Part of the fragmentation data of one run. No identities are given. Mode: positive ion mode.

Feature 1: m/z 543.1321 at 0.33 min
127.0916/1.0
130.0473/0.9
130.1050/1.1
137.0504/1.7
201.9320/1.2
205.0637/2.7
221.1069/1.0
277.0999/1.3
325.1152/1.2
347.0965/1.1
365.1084/9.0
379.0899/1.0
379.1205/2.4
386.1247/1.2
541.1040/1.2
541.1757/18.2
541.2240/1.1
543.1316/100.0

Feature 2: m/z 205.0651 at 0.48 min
76.0085/3.2
85.0098/8.7
85.0301/6.4
102.0358/35.9
102.0560/21.6
125.9837/3.8
130.0509/4.2
136.9537/3.1
140.8936/3.0
144.1070/3.0
145.0512/5.5
151.0433/2.5
162.0313/5.2
168.9912/2.7
169.0321/3.3
188.0342/6.5
194.0545/2.6
205.0671/100.0

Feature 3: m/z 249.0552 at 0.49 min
85.0271/8.1
88.0428/10.1
100.0211/12.1
123.8321/8.4
136.0625/100.0
137.0705/9.8
146.0319/11.2
151.0902/9.8
174.9894/11.2
189.0824/8.4
193.0090/10.1
203.0476/42.9
204.0573/8.1
215.0484/10.7
220.0348/10.4
224.9173/8.9
233.0596/10.4
249.0547/42.9

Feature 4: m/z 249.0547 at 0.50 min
83.9531/6.8
84.0379/5.2
101.8680/6.8
119.0310/6.8
127.0368/5.6
136.0616/100.0
157.0416/5.6
162.0260/4.7
168.9391/6.8
169.0625/4.4
186.0208/6.3
189.0074/5.9
202.0574/4.7
203.0534/44.3
204.0504/8.2
205.0544/6.6
232.0324/8.4
249.0547/15.9

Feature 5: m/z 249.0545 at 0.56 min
86.9878/5.2
116.0148/17.8
118.0873/20.1
119.0895/9.3
125.0704/5.5
130.0985/8.5
133.0610/7.0
136.0622/100.0
143.9622/3.8
146.0315/14.3
151.0799/8.5
162.0211/11.4
178.0744/6.4
184.0886/9.0
186.0346/11.1
203.0515/37.9
231.0680/5.2
249.0570/30.6

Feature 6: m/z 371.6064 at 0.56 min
84.0418/46.7
85.0426/20.4
130.0488/89.1
130.0898/20.4
160.0061/19.7
168.0663/33.6
177.0332/70.1
179.0507/64.3
218.9808/20.4
238.0477/24.1
239.0036/29.2
242.0739/29.2
303.0779/27.0
307.0159/21.2
307.0834/100.0
309.0622/20.4
334.0847/38.7
349.0254/20.4

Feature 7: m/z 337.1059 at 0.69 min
100.9911/5.2
149.0112/6.5
164.0737/10.0
175.1259/10.9
184.9870/7.9
192.0695/7.9
204.9736/12.7
252.9242/7.9
265.8567/7.4
270.8293/12.2
289.9578/17.0
313.0108/7.9
337.1073/100.0

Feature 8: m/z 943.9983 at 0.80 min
142.9353/7.7
186.0788/10.3
234.9061/6.8
341.9415/6.8
434.9164/8.0
442.9439/9.3
465.0825/6.8
519.4247/10.0
530.9938/8.4
571.3779/7.7
630.2612/9.6
685.8448/11.3
735.3457/7.1
775.3423/7.1
783.9946/9.6
793.3027/12.5
838.4760/7.1
943.9938/100.0

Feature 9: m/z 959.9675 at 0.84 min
166.0851/14.0
346.9829/12.6
350.0410/13.0
401.2712/16.9
580.9606/11.1
599.9233/10.1
645.8083/10.1
707.6729/11.1
732.4465/13.5
756.5557/18.8
783.9375/17.4
809.8978/15.9
865.9775/11.1
898.3731/11.6
921.9930/33.8
957.9448/13.0
957.9947/21.3
959.9580/100.0

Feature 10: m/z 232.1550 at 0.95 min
85.0269/12.7
112.0237/6.2
113.0238/3.7
113.9661/5.8
114.0359/4.8
117.0514/6.9
121.0248/4.1
134.9667/3.5
155.0334/3.5
162.9644/6.7
173.0820/11.0
186.9360/6.0
189.0134/4.5
195.1109/3.4
208.9794/10.1
232.1574/100.0

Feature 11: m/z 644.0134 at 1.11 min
112.0552/10.1
149.0089/8.6
164.0857/12.6
240.9218/5.4
344.0490/9.0
355.2846/13.7
442.9600/9.4
451.0345/5.4
460.1755/6.5
482.2846/9.0
483.9589/6.1
486.0743/10.1
517.2313/7.6
528.5588/5.8
536.0110/13.7
564.8124/8.6
615.8544/6.5
644.0143/100.0

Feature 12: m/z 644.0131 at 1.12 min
136.0633/10.3
204.0900/8.3
235.0185/8.8
276.9699/17.2
344.9991/11.3
369.1329/7.8
375.0061/10.3
381.9378/10.8
389.9339/7.8
428.3991/7.8
444.0168/12.3
456.5392/10.8
489.9553/9.8
506.9965/8.3
572.5426/16.2
598.9344/6.9
607.9372/8.8
644.0123/100.0

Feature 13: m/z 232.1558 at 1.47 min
85.0280/37.3
86.0329/6.0
129.0323/8.2
132.9550/7.0
144.0483/5.5
162.9679/4.2
171.0007/6.7
173.0615/4.5
173.0875/21.1
176.0414/6.0
180.9794/6.7
182.9746/8.2
208.9717/5.7
215.0486/5.0
224.0466/6.2
232.1572/100.0

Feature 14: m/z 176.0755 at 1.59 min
84.9583/6.6
115.0315/7.1
120.9820/6.6
128.9849/7.7
131.0067/6.3
134.9454/8.4
141.0273/8.7
146.9790/6.1
149.0103/5.5
151.0530/5.3
157.9705/12.4
159.0486/30.9
165.0019/7.9
167.0214/11.3
176.0754/100.0

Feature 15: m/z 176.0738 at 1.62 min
82.9828/10.7
84.9581/18.4
86.9917/14.3
87.0278/16.0
102.9748/16.4
116.0382/9.0
120.9824/10.2
121.1031/12.3
128.0396/8.2
130.0536/7.0
147.0425/11.5
155.0032/16.4
158.0069/9.8
159.0496/58.2
159.1173/15.2
160.0473/10.2
165.0130/7.0
176.0757/100.0

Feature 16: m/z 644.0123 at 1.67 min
220.1194/8.1
244.0185/8.8
376.8724/6.5
392.4236/9.1
411.2020/7.5
419.4815/13.7
428.4143/8.5
432.9493/7.8
437.9709/7.8
506.4925/10.4
509.7795/7.8
513.8997/8.1
526.6082/12.4
554.9146/7.5
561.1005/8.1
582.9997/10.1
595.1301/10.4
644.0120/100.0

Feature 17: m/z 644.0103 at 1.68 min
184.0249/5.1
228.9749/6.1
232.0390/6.1
321.9527/7.7
426.5121/9.3
440.2951/9.3
461.3964/10.6
474.4301/7.7
474.5050/16.0
505.4060/7.4
510.9651/8.0
519.0178/6.7
521.4844/8.7
532.9955/10.9
534.0516/9.3
581.8834/6.1
584.9631/5.4
644.0094/100.0

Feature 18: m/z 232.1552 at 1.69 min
85.0282/51.1
113.9622/3.5
115.9568/6.5
134.9743/4.3
143.9631/3.1
158.9299/4.1
173.0793/10.6
175.0383/3.5
177.9817/3.5
185.9852/3.9
187.9343/3.7
193.0040/3.1
197.1485/3.3
201.0184/5.5
202.9860/5.7
226.0342/4.1
232.1521/100.0

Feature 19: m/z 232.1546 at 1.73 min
85.0269/12.2
169.0573/4.1
173.0825/9.8
175.0813/4.5
180.9821/5.0
190.9614/3.1
228.9839/3.4
232.1561/100.0

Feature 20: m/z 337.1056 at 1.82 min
97.0284/3.8
97.0616/4.1
131.0041/6.6
149.0474/6.0
170.9369/6.3
189.0335/9.5
204.9797/7.3
244.9628/8.2
266.9405/5.7
293.9882/9.5
337.1075/100.0

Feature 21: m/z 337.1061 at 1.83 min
136.0635/5.9
151.0963/5.2
178.0642/5.2
188.9603/6.4
239.9262/6.9
243.9474/3.6
244.9525/9.2
252.9472/4.3
263.0006/5.7
276.0370/11.4
278.9519/5.0
291.0432/4.5
301.0694/3.1
311.1957/5.0
337.1034/100.0

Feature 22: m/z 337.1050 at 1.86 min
112.0503/6.7
130.0232/5.1
131.0002/7.6
173.1366/7.6
176.0766/5.1
200.9651/5.4
239.0710/4.8
240.2478/5.7
241.9613/5.4
241.9987/7.6
249.0513/8.0
280.9917/10.2
321.1647/7.6
333.8372/8.9
335.1726/7.3
337.1033/100.0

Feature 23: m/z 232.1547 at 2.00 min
85.0257/19.1
86.0289/3.5
132.0297/5.3
142.9693/4.2
144.1028/4.6
144.9619/4.2
145.1088/2.8
147.0405/4.2
166.0571/5.5
173.0838/24.2
181.0390/4.2
195.9105/3.5
199.0578/5.7
232.1563/100.0

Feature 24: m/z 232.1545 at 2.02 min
78.0156/7.9
85.0276/34.8
128.9842/3.0
144.1063/3.5
171.0644/2.8
173.0837/13.4
174.9836/2.8
183.0148/3.1
184.9319/3.0
190.9684/3.0
208.9702/3.9
212.9507/2.7
232.1525/100.0

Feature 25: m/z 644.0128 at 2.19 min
250.1000/8.1
253.0886/11.4
267.9537/7.7
356.4424/9.5
372.9923/10.3
384.0273/12.1
386.9948/7.7
412.4609/7.7
414.8936/7.3
419.3709/7.7
469.0245/7.3
496.5662/10.6
497.0712/8.4
517.9142/13.5
527.4748/7.3
531.3959/11.0
549.9557/7.3
644.0131/100.0

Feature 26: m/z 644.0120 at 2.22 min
136.0654/8.4
206.0361/12.3
303.0222/8.1
304.8573/7.5
332.8827/7.2
354.3403/9.9
392.9054/8.7
420.3746/10.5
422.0333/8.1
426.4610/9.0
429.9561/10.5
507.9651/6.6
508.0773/6.6
511.1530/7.5
526.5064/10.2
533.0308/8.7
557.0056/6.9
644.0159/100.0

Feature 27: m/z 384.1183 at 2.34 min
162.0771/11.6
184.9383/8.2
192.0532/3.8
219.9751/4.8
223.0484/7.2
226.9406/5.8
233.0194/7.9
252.0733/100.0
264.9820/13.0
276.9756/8.2
296.9461/14.4
313.0221/8.2
331.2126/4.8
357.2377/8.9
364.1438/6.5
384.1151/27.1

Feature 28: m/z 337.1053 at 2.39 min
127.0848/5.9
136.0404/5.6
141.0706/5.6
158.0302/7.5
167.0195/4.7
179.0484/7.5
220.9461/5.0
233.0322/7.2
244.9418/8.4
261.0719/7.5
307.1354/5.3
319.0268/4.0
330.8490/6.9
334.1730/4.4
335.1003/5.0
337.1020/100.0

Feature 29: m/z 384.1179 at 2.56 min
134.9936/9.3
148.0585/14.8
158.9277/12.5
162.0767/14.8
177.0083/8.8
188.0611/14.8
192.0501/19.0
205.0715/11.6
206.0712/26.9
227.0849/12.0
234.0573/25.0
252.0728/49.1
256.9944/12.0
289.0094/11.6
293.0556/8.8
306.0004/15.7
351.9518/9.3
384.1127/100.0

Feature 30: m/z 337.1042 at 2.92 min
86.0819/10.7
88.0412/10.7
112.0557/12.7
112.0874/8.1
126.0528/8.4
130.9988/9.1
136.0591/9.4
166.0880/8.8
169.0953/9.1
189.0828/8.4
215.9807/10.1
241.1282/8.8
262.1198/8.1
297.0197/10.4
313.1544/10.4
328.1871/17.2
335.3351/11.7
337.1049/100.0

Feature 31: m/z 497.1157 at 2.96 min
97.0280/9.1
130.0502/6.0
131.0506/7.6
136.0612/100.0
152.0542/7.3
177.0329/6.9
249.0532/8.6
288.0695/5.4
293.1020/6.2
348.0720/33.1
349.0732/7.0
428.0377/30.1
429.0461/6.0
437.0991/4.9
437.1508/23.4
438.1548/7.3
464.1320/10.3
497.1131/40.9

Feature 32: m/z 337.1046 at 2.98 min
132.0075/5.8
136.0751/10.6
149.1055/10.6
158.0273/5.8
166.0737/6.3
188.0780/6.5
209.0903/6.0
219.0830/5.8
228.1413/6.0
259.0559/7.7
279.0764/9.4
279.1446/5.8
306.9748/10.9
311.0612/7.7
316.0973/6.3
321.1317/7.5
333.4141/9.4
337.1068/100.0

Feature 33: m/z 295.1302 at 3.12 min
84.0487/11.8
85.0631/10.0
112.0338/9.3
120.0818/100.0
121.0843/10.4
131.0490/13.6
136.0640/45.2
148.0612/9.0
149.0546/12.9
163.0210/10.0
163.0389/11.8
164.9988/9.7
166.0832/78.9
185.1681/8.6
205.0235/10.0
237.0514/10.0
279.0901/9.3
295.1321/91.0

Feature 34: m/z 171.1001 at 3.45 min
84.9614/9.8
99.0202/13.3
112.0287/10.2
114.8619/19.5
119.0010/5.9
120.0046/7.8
125.9848/6.6
126.9650/7.4
129.0479/5.5
143.9941/9.4
147.0460/17.6
149.8677/15.2
149.9384/9.0
153.0924/9.8
154.0367/6.6
156.1038/7.0
157.0501/10.2
171.0994/100.0

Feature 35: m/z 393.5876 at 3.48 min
102.0536/9.9
127.0386/4.9
129.1017/6.4
136.0625/100.0
137.0635/12.0
197.1346/4.7
243.0831/5.9
245.0703/7.1
263.7570/5.8
325.0838/4.7
330.0682/5.5
348.0729/56.6
349.0728/11.0
359.1395/5.4
369.2136/4.7
384.4612/4.8
388.8515/6.5
391.6691/6.5

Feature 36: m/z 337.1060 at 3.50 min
86.0952/18.0
118.0833/11.4
155.1200/15.4
172.1133/11.8
174.0889/11.0
181.0471/11.4
197.1322/14.5
219.1377/13.6
229.1205/11.4
244.1337/21.1
245.0772/13.2
247.0186/11.0
255.0429/15.8
282.0266/25.0
306.1729/11.0
311.1899/16.2
320.8242/15.8
337.1069/100.0

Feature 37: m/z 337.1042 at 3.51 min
74.9671/4.8
120.0797/7.7
136.0601/5.1
155.0833/5.1
176.1091/5.2
189.0827/4.9
247.9945/5.1
263.1172/5.5
286.1981/5.8
287.1849/5.7
290.0298/4.8
305.7238/4.9
305.7856/5.4
312.8379/5.4
318.1674/5.5
323.1893/4.9
326.1975/5.8
337.1049/100.0

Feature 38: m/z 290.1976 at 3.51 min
85.0272/35.1
103.0374/8.8
116.0743/9.4
148.0376/8.2
149.0084/5.3
183.0773/5.0
188.1329/5.8
201.9929/6.7
205.0315/9.4
219.0178/6.1
229.0909/16.1
230.8938/6.1
231.1260/7.0
231.1528/5.6
243.0265/6.7
257.0630/6.4
261.0107/12.6
290.1966/100.0

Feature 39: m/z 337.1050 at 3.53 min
84.0421/6.6
84.0797/7.1
86.0963/14.2
88.0747/7.8
104.0552/8.8
144.0094/5.6
169.0183/6.1
181.0849/6.6
188.0700/5.4
227.0499/6.1
263.0045/13.2
263.1267/5.9
288.2018/5.9
296.1113/7.1
298.0842/6.1
323.6837/7.4
334.1558/8.6
337.1063/100.0

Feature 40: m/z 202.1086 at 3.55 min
86.0950/11.0
97.9901/9.1
98.0521/11.0
99.0435/15.5
100.0777/14.6
114.0918/8.7
116.0688/5.5
132.0953/7.8
144.0632/56.6
155.9712/10.5
158.0747/23.3
161.0272/11.9
178.1120/7.3
178.9711/9.6
179.0113/10.5
179.9604/10.5
180.1165/11.0
202.1068/100.0

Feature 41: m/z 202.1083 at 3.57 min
97.0822/5.2
102.0529/14.1
109.1186/4.7
138.0970/7.4
142.0816/8.5
144.0617/44.6
155.1052/8.5
160.0924/5.8
187.1254/5.0
198.0495/7.7
202.1080/100.0

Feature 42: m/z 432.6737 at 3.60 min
86.0982/13.3
133.0621/10.7
136.0785/11.4
148.0468/9.1
169.1287/9.1
208.1007/11.9
226.1296/12.3
245.1154/8.4
258.1276/9.5
351.1781/9.1
369.1101/9.3
369.2185/10.7
397.1484/10.9
413.2042/8.4
416.4602/12.1
429.0160/9.3
430.2487/11.9
432.6741/100.0

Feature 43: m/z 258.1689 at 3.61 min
85.0276/37.1
95.0886/9.3
97.0667/17.2
115.0766/7.7
147.0141/6.4
166.9742/14.1
184.9917/7.7
199.1030/9.9
200.1023/7.3
223.0161/9.6
223.0488/13.7
224.0409/5.4
229.0447/6.7
240.9988/8.0
258.1714/100.0

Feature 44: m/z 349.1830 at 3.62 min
120.0837/12.0
136.0550/8.4
152.1432/5.6
196.1351/6.6
225.7650/7.6
226.1517/5.5
248.9419/5.5
264.1453/7.3
265.0569/6.7
278.0918/5.8
278.9959/6.9
293.1830/6.4
308.1654/5.8
309.0993/5.5
318.1240/5.5
330.1901/6.0
343.6977/5.8
349.1826/100.0

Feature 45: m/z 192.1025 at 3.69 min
86.0974/10.8
107.0788/6.0
135.0020/10.8
140.1445/9.9
145.0360/9.1
145.0681/10.3
146.0568/15.1
149.0104/10.8
149.9454/4.7
150.0870/9.1
162.9891/9.1
164.1208/7.8
165.0123/12.9
165.0407/12.1
192.0997/100.0

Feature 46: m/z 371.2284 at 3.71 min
84.0808/16.4
86.0931/38.4
129.0799/15.5
129.1012/31.0
146.0485/15.1
155.0741/19.8
156.0788/37.9
175.0989/22.8
237.1326/14.7
245.0834/14.2
268.1789/18.5
276.9786/15.9
278.1075/15.1
336.1592/15.5
346.2086/13.8
352.6932/13.8
358.0117/14.2
371.2272/100.0

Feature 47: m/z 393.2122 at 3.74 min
86.0970/16.9
115.0397/7.2
120.0872/6.7
129.1031/8.9
189.0270/12.6
203.0546/9.8
227.1068/7.2
279.1265/7.6
280.1335/9.8
297.1171/8.2
301.0373/6.9
306.1918/6.9
323.1557/7.8
326.1296/7.6
370.9669/6.7
372.1385/8.0
390.7399/8.0
393.2100/100.0

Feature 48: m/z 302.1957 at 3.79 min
81.0714/11.3
99.0803/30.5
100.0675/4.3
100.0852/6.1
123.1127/4.8
136.0737/6.7
141.0901/3.7
144.1014/4.4
170.0592/7.0
194.9471/6.1
211.1510/3.9
222.0331/4.3
236.0405/6.1
237.9721/7.9
282.0992/3.9
292.1901/5.9
300.1272/10.2
302.2000/100.0

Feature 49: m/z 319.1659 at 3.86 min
85.0274/20.7
105.0703/8.8
120.0821/31.6
130.0674/30.5
132.1044/14.4
152.0553/9.1
155.0510/11.9
171.0080/9.8
190.9638/17.9
194.9606/9.8
201.1112/11.6
205.0962/12.3
210.8988/12.3
215.9998/10.5
216.1026/10.2
278.0358/9.1
292.0056/10.9
319.1683/100.0

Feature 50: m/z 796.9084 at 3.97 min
129.1035/13.7
147.1124/9.6
184.1120/8.4
186.0836/9.4
212.1055/15.1
213.0834/9.2
213.1092/10.6
245.0738/8.6
272.1503/8.6
387.1441/9.0
402.0402/9.2
476.2165/8.4
505.2722/16.1
532.4394/8.6
539.3072/8.8
575.2971/10.4
699.6885/10.2
796.9103/100.0

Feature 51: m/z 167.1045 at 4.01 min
84.9597/25.3
85.0305/9.6
125.9875/4.3
143.9965/28.6
162.0040/11.4
164.0586/10.6
167.1068/100.0

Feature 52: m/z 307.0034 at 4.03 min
86.1000/54.3
128.9846/50.0
130.0498/69.5
132.0136/47.8
148.0728/45.6
152.0178/78.3
156.0121/52.2
179.0593/71.7
180.0932/54.3
188.0368/73.9
212.9859/56.5
241.1024/56.5
276.1304/82.6
287.1408/100.0
288.1463/50.0
305.1515/50.0
305.2302/50.0
305.2504/50.0

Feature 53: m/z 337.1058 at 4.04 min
87.0556/6.7
96.9749/6.9
123.0595/8.8
133.0920/5.6
155.0170/5.6
164.9075/6.1
165.0425/8.3
176.9365/9.3
221.0405/5.9
251.1052/6.1
254.1591/8.3
265.0581/7.2
290.9703/6.9
294.1110/10.7
301.0367/7.5
335.1297/6.7
335.2327/9.9
337.1091/100.0

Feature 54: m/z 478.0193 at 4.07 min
86.0582/11.1
86.0946/18.1
114.0546/28.9
115.0574/13.4
118.0871/15.2
129.1015/22.2
166.0862/13.4
173.0959/13.1
195.1105/19.2
201.1181/16.0
242.1552/13.4
245.0923/13.1
263.1420/15.2
351.0570/11.4
385.1912/11.4
389.1771/13.4
436.7581/23.0
478.0207/100.0

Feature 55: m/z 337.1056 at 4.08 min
129.1016/5.2
131.0004/7.8
133.1009/3.9
136.0098/5.0
136.0629/11.1
141.9680/4.6
148.0596/4.5
164.9686/3.9
176.9864/3.9
193.0826/4.3
206.0485/5.6
227.1756/4.1
231.0623/7.0
264.0163/5.8
279.1261/4.3
298.0565/6.5
318.0427/5.6
337.1058/100.0

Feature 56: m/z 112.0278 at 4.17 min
79.0207/12.9
88.0162/10.5
93.0209/7.2
96.9094/9.0
99.0208/15.3
112.0288/100.0

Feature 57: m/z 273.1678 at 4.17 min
86.0318/6.8
87.0796/7.1
88.0380/5.7
149.1098/7.4
155.0795/7.7
161.0110/8.8
163.0706/5.7
167.0203/4.5
172.9525/6.8
174.9885/5.7
194.9986/9.4
223.9865/5.4
224.2485/6.2
237.0619/10.5
239.9601/7.4
252.8994/6.0
262.1084/12.8
273.1661/100.0

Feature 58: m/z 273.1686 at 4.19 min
83.0793/4.5
85.0315/11.2
104.1092/7.4
153.1250/8.6
164.9992/9.3
172.1317/5.9
198.0202/5.9
199.1286/6.3
202.0887/8.6
217.0044/5.9
233.0000/11.2
239.0493/7.8
247.0863/5.2
251.0628/12.6
273.1679/100.0

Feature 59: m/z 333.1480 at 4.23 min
114.0256/14.4
129.9682/12.8
149.0597/57.2
151.0626/9.9
154.1033/9.9
157.0804/16.9
157.1227/11.1
162.0167/9.9
173.1016/11.9
174.1211/16.1
184.0431/10.7
195.0216/11.5
230.1214/24.3
280.9685/16.9
289.9238/14.8
298.1144/13.2
308.0712/11.5
333.1508/100.0

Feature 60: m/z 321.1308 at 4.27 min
123.0369/8.6
132.0747/8.9
158.0856/9.2
166.9427/8.6
171.0315/8.3
174.0343/11.4
176.9799/8.9
177.0581/8.9
186.0563/7.9
189.0315/27.6
225.9324/11.1
228.9828/15.9
245.0704/14.0
246.9956/12.4
291.0438/7.9
293.0491/9.2
319.1112/8.3
321.1315/100.0

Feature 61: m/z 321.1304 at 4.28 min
130.0638/4.4
136.0656/7.2
143.0119/4.0
158.0852/4.2
159.0971/4.9
165.0091/6.9
174.0401/12.7
189.0329/7.4
217.0719/4.6
217.9230/5.4
228.9739/4.9
246.9643/7.0
248.0721/4.9
263.0824/6.0
270.0653/4.0
275.0803/4.2
308.0309/7.4
321.1295/100.0

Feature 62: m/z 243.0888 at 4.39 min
130.0715/10.6
131.0526/4.0
145.0808/6.0
156.0562/7.1
160.9545/4.4
162.9875/4.9
163.0404/4.4
170.0153/7.5
170.0705/9.5
172.0875/11.0
198.0652/34.2
198.1331/7.1
199.0961/6.6
216.0792/22.5
217.0364/7.3
217.0821/11.5
227.0074/6.0
243.0909/100.0

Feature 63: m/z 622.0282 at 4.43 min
245.9340/2.4
246.9205/2.4
290.9264/4.4
321.1285/20.9
322.1383/3.1
331.9576/6.0
351.9640/3.4
393.9724/2.4
415.9725/5.3
455.9924/4.1
477.9987/5.1
540.0125/4.6
544.3133/2.8
619.3354/3.5
619.4821/2.5
619.7397/2.3
620.3578/5.9
622.0279/100.0

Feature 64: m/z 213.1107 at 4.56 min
82.0341/9.7
144.0007/10.5
149.9388/12.6
166.9887/7.0
179.0144/4.8
182.9573/5.1
195.1205/7.0
203.0592/8.3
213.1112/100.0

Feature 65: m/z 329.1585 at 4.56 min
86.0944/14.2
148.9765/11.3
149.0142/15.0
162.0218/10.5
167.0272/10.1
184.0428/20.2
218.0196/11.3
226.1199/13.8
233.0339/10.1
243.2493/11.3
265.1146/12.1
298.1140/13.0
307.2139/10.5
308.0940/12.1
309.2401/10.9
327.1368/10.9
327.2987/11.3
329.1619/100.0

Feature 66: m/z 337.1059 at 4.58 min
165.9849/15.7
169.0110/10.1
183.1172/7.5
184.9880/8.2
185.0598/11.4
199.0533/14.1
236.1060/6.5
245.1158/12.1
256.9443/8.5
265.0751/7.5
278.1519/10.5
285.1079/9.5
287.9642/6.5
303.1366/12.1
307.1037/16.7
309.1069/9.1
335.1323/6.5
337.1097/100.0

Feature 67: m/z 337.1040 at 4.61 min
115.0248/9.0
119.0841/14.9
166.0822/11.4
175.0292/11.4
183.1571/12.2
202.9825/10.6
214.0094/9.4
215.0591/8.6
219.0983/10.6
224.9195/9.0
226.1480/13.7
263.0015/9.4
273.2504/13.3
278.9888/11.4
287.0320/9.8
294.9824/10.2
315.0218/13.3
337.1071/100.0

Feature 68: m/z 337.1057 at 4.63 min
85.0620/5.6
149.0161/11.6
153.1688/7.2
160.9442/7.9
164.0396/5.3
211.0115/4.9
214.9787/6.7
217.0033/5.8
262.9454/7.0
262.9985/5.6
275.9502/5.3
279.0634/6.7
287.1625/7.2
294.9630/5.6
312.0348/5.1
320.1934/4.6
335.1188/5.1
337.1086/100.0

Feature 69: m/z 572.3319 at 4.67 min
86.0961/16.3
129.1046/36.5
136.0752/31.4
226.1212/12.8
272.0724/15.4
328.1952/49.7
328.7047/15.7
419.7599/12.5
435.2556/17.6
480.9474/13.1
484.2659/23.4
498.2720/22.7
508.3115/16.7
513.0662/12.8
526.5150/15.7
533.7988/25.0
547.7984/16.3
572.3304/100.0

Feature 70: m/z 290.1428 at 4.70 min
116.9908/16.3
131.0026/12.4
132.0111/12.8
135.0815/11.3
137.0990/8.5
154.1271/16.3
172.0943/9.2
196.0863/11.0
197.0180/8.9
207.1409/8.5
212.1215/8.5
230.1191/8.5
246.9500/11.7
249.0728/9.2
254.1094/8.9
254.9975/10.6
262.1189/10.3
290.1452/100.0

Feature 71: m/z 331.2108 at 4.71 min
89.8782/9.3
109.0993/5.6
123.0203/7.5
149.0612/35.7
149.9660/7.2
150.0623/7.0
150.9430/10.5
166.9738/6.3
182.9809/7.7
211.1353/5.4
218.9975/6.1
242.9760/5.6
276.9861/7.7
296.1703/7.2
300.1318/9.3
316.0910/6.8
329.1451/5.4
331.2081/100.0

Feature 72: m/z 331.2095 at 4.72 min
130.9997/4.4
132.0788/4.7
139.9751/5.4
140.0664/4.3
149.0591/9.3
192.9814/3.5
202.1140/3.7
211.1724/3.2
215.1132/3.2
219.9953/4.1
220.9512/4.6
221.0410/3.8
255.0863/4.9
257.0083/7.3
269.0866/3.4
284.9919/5.7
329.1938/30.9
331.2097/100.0

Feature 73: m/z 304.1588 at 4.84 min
86.0095/12.4
121.1036/12.4
124.8517/11.1
149.0779/11.1
151.0043/14.2
169.0735/10.7
179.0729/12.9
183.0506/15.1
183.1828/14.7
193.0413/15.1
197.1591/11.6
201.1500/12.4
240.0159/12.4
243.0875/11.1
247.9975/12.4
258.1617/19.1
265.0348/15.6
304.1580/100.0

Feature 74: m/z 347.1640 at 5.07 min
136.1140/3.2
137.0749/2.7
154.1249/3.6
181.0675/2.8
198.1437/2.8
212.1146/6.8
224.1755/3.9
229.0925/3.0
240.1035/3.5
244.1360/17.6
246.1385/3.1
253.0664/3.3
268.0894/3.1
276.9686/3.3
304.8898/3.5
313.1904/3.5
323.8254/3.7
347.1640/100.0

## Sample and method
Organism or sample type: Mus musculus
MS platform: maXis
Study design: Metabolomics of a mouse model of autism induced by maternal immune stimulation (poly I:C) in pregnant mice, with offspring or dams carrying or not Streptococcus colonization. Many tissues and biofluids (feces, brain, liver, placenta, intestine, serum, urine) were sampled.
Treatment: saline, Streptococcus
Material: fetal liver
Project: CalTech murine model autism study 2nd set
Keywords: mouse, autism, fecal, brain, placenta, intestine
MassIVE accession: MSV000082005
